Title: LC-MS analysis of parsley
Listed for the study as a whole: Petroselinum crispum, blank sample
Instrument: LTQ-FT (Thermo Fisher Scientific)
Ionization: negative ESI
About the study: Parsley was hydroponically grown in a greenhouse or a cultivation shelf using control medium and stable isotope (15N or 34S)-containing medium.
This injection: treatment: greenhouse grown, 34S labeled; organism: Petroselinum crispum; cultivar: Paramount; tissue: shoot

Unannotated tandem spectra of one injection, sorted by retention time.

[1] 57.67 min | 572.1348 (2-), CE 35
strong (>30%): 605.1669 471.1337
medium (5-30%): 673.0709 539.0523 606.2154 587.1793 472.1672 629.1910 551.3651 495.0773 540.0482 473.1896
weak (<5%): 631.2279 674.1215

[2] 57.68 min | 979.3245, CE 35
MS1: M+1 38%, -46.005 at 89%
strong (>30%): 563.2579 545.3466 893.4025 546.1284 935.3469 802.6827 653.5762 605.1888
medium (5-30%): 818.4873 360.4104 855.6711 917.6720 962.6162 961.1927

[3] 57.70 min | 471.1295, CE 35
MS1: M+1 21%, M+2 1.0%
strong (>30%): 307.0829 163.0590 325.1689
medium (5-30%): 427.1428 145.0315

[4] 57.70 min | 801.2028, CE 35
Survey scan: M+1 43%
strong (>30%): 783.1132 771.2183
medium (5-30%): 665.1711

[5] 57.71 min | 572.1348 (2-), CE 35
strong (>30%): 605.2108 471.1897
medium (5-30%): 606.2194 539.0483 673.0728 587.2233 472.2296 629.1635 495.1619 981.0886 674.0336 551.2106
weak (<5%): 631.2936 269.1036

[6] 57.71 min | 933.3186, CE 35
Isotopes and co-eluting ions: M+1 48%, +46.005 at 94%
strong (>30%): 757.2486
medium (5-30%): 889.4151 771.3715 389.2039 739.3162
weak (<5%): 809.3017

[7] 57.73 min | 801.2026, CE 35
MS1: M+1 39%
strong (>30%): 783.1604 771.2066
medium (5-30%): 665.2041

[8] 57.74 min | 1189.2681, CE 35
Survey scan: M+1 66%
strong (>30%): 1146.1165

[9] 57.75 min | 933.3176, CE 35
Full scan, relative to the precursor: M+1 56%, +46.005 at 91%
strong (>30%): 757.2676
medium (5-30%): 889.2095 389.1481 809.3264 739.3410 771.3834
weak (<5%): 799.2392

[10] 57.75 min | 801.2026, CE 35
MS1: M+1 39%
strong (>30%): 784.1744 772.3279 783.2291 771.1788
medium (5-30%): 665.2425 666.3388

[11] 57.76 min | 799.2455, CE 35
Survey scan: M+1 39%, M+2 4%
strong (>30%): 755.0859 593.3386
medium (5-30%): 636.9493 587.2697 563.1957
weak (<5%): 781.3666

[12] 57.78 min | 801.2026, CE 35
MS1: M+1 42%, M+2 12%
strong (>30%): 784.1552 783.1646 772.1841 771.2209
medium (5-30%): 665.2167 666.1945 285.1093

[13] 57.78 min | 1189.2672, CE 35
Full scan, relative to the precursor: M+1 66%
strong (>30%): 1146.1462
weak (<5%): 1171.3135

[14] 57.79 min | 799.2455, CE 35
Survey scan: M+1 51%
strong (>30%): 755.0583 593.2648
medium (5-30%): 563.2596 637.1464 587.1124
weak (<5%): 781.3768

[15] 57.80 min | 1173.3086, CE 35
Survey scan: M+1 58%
strong (>30%): 1129.1204

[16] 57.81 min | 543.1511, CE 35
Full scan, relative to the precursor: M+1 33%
strong (>30%): 379.1752 193.0388 499.1872
medium (5-30%): 349.1544 365.1571 308.1023 427.1784 496.9780 469.1511 325.2016 483.3645
weak (<5%): 163.0583

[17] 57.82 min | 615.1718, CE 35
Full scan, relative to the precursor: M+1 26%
strong (>30%): 469.2008 471.1143 427.3047
medium (5-30%): 513.0963 451.2676 553.1100 307.2159 509.2374 425.2020 571.2058 349.1379 325.2468 389.1447

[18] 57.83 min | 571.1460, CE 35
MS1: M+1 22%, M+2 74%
strong (>30%): 471.1661
medium (5-30%): 427.2109 307.0727 527.0862
weak (<5%): 525.1706

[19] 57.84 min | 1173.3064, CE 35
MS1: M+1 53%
strong (>30%): 1129.2174

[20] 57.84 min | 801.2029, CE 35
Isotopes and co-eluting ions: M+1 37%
strong (>30%): 785.2277 773.1489 784.3657
medium (5-30%): 772.0630 623.2161 667.2059 759.2663 666.1747 285.1493 299.1044 323.1921
weak (<5%): 665.3836

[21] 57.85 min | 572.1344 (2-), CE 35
strong (>30%): 605.2361 471.1451
medium (5-30%): 606.1576 673.0706 539.0418 472.1154 587.2433 495.2147 473.1924 629.2503 674.1226 540.1710 551.4678 981.1042

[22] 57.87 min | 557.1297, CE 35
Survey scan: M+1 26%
strong (>30%): 513.1557

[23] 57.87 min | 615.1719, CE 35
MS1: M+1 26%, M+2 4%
strong (>30%): 469.2170 471.2358 427.1555
medium (5-30%): 513.1453 451.1874 553.1512 307.1760 509.2005 571.1330 349.1797 425.1772 325.2026 389.1806

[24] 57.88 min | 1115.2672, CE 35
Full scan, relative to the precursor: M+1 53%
strong (>30%): 1027.1013
medium (5-30%): 1070.8765

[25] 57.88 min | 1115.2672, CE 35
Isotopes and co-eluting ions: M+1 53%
strong (>30%): 1028.3906 1027.6459
medium (5-30%): 1071.8933 1071.2601
weak (<5%): 1072.5449 1097.5864 1098.2300

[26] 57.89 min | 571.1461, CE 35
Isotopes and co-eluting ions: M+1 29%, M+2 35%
strong (>30%): 471.1970
medium (5-30%): 427.1924 307.1860

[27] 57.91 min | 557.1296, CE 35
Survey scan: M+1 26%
strong (>30%): 513.0856

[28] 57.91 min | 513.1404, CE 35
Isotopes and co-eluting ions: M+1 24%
strong (>30%): 349.1351 162.9885 469.2657
medium (5-30%): 325.1243

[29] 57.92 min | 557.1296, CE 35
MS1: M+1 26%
strong (>30%): 513.1299

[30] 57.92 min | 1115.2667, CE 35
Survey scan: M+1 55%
strong (>30%): 1027.1392
medium (5-30%): 1071.0570
